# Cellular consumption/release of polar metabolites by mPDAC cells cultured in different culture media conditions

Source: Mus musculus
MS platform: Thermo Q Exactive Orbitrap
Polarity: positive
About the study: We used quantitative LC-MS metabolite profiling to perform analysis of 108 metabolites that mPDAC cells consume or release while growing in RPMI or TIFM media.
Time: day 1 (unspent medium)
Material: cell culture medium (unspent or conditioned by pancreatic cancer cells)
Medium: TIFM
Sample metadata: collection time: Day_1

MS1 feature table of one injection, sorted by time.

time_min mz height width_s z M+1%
11.07 93.019 6.3e4 7 - -
11.09 288.177 7.7e5 10 - -
11.09 164.009 5.5e5 13 - -
11.09 140.082 2.0e5 29 - -
11.09 314.215 1.6e5 11 - -
11.09 327.010 1.4e5 7 - -
11.09 349.213 9.9e4 7 - -
11.09 159.564 8.9e4 11 - -
11.09 173.117 8.9e4 13 - -
11.09 234.186 8.5e4 24 - -
11.09 158.101 8.3e4 37 - -
11.09 224.288 7.2e4 8 - -
11.09 164.102 7.1e4 8 - -
11.11 240.168 2.4e5 8 - -
11.11 159.504 1.9e5 7 - -
11.11 265.101 1.8e5 10 - -
11.11 302.148 1.3e5 11 - -
11.11 155.107 1.3e5 69 - -
11.11 446.048 1.2e5 5 - -
11.11 136.043 1.2e5 16 - -
11.11 343.013 1.1e5 6 - -
11.11 248.043 9.7e4 10 - -
11.11 104.075 9.6e4 6 - -
11.11 172.153 7.7e4 11 - -
11.11 250.989 7.5e4 29 - -
11.11 96.045 7.4e4 10 - -
11.11 586.865 6.9e4 11 - -
11.11 150.065 6.0e4 6 - -
11.13 243.120 3.1e5 10 - -
11.13 146.044 1.9e5 11 - -
11.13 308.092 1.4e5 11 - -
11.13 180.088 1.3e5 10 - -
11.13 230.140 1.1e5 93 - -
11.13 155.082 1.0e5 6 - -
11.13 383.179 9.7e4 11 - -
11.13 151.097 8.1e4 37 - -
11.13 287.193 8.0e4 7 - -
11.13 350.419 7.4e4 10 - -
11.13 271.388 6.4e4 8 - -
11.13 184.082 5.6e4 7 - -
11.15 139.098 5.9e5 30 1 9
11.15 220.004 5.1e5 7 - -
11.15 305.028 3.7e5 10 - -
11.15 163.098 2.9e5 29 - -
11.15 424.065 2.5e5 7 - -
11.15 205.035 2.3e5 14 - -
11.15 353.115 2.3e5 6 - -
11.15 306.132 2.2e5 7 - -
11.15 372.047 1.9e5 12 - -
11.15 212.106 1.8e5 16 - -
11.15 235.093 1.5e5 11 - -
11.15 164.092 1.3e5 18 - -
11.15 394.028 1.1e5 12 - -
11.15 115.064 9.7e4 5 - -
11.15 340.029 8.5e4 6 - -
11.15 321.953 7.1e4 10 - -
11.15 169.098 6.5e4 8 - -
11.15 101.116 5.8e4 11 - -
11.15 284.127 5.6e4 11 - -
11.15 189.149 5.5e4 11 - -
11.15 158.611 4.3e4 7 - -
11.17 283.046 8.1e5 11 - -
11.17 231.027 2.8e5 18 - -
11.17 349.055 1.6e5 12 - -
11.17 214.100 1.6e5 16 - -
11.17 433.243 8.8e4 7 - -
11.17 513.066 8.1e4 6 - -
11.17 242.159 8.1e4 7 - -
11.17 283.968 7.8e4 7 - -
11.17 131.082 7.6e4 11 - -
11.17 288.121 6.8e4 7 - -
11.17 94.053 6.4e4 18 - -
11.19 267.119 1.2e5 10 - -
11.19 100.076 4.7e4 53 - -
11.21 248.054 4.0e5 17 - -
11.21 299.971 1.7e5 10 - -
11.21 401.919 9.6e4 10 - -
11.21 215.095 7.7e4 10 - -
11.21 224.129 7.4e4 19 - -
11.21 208.134 5.3e4 10 - -
11.21 202.108 4.7e4 69 - -
11.21 199.170 4.6e4 49 - -
11.23 213.016 1.3e5 11 - -
11.23 379.937 1.3e5 8 - -
11.23 310.311 1.1e5 153 - -
11.23 161.097 8.6e4 28 - -
11.23 201.088 6.7e4 69 - -
11.23 203.007 5.9e4 39 - -
11.23 167.082 5.3e4 17 - -
11.23 97.029 5.2e4 10 - -
11.23 138.055 5.0e4 16 - -
11.23 254.043 4.9e4 7 - -
11.23 293.099 4.4e4 6 - -
11.23 155.118 4.1e4 34 - -
11.25 324.060 3.9e5 12 1 15
11.25 459.904 1.4e5 8 - -
11.25 479.922 9.0e4 8 - -
11.25 204.087 7.6e4 22 - -
11.25 371.151 4.7e4 18 - -
11.25 340.349 4.6e4 5 - -
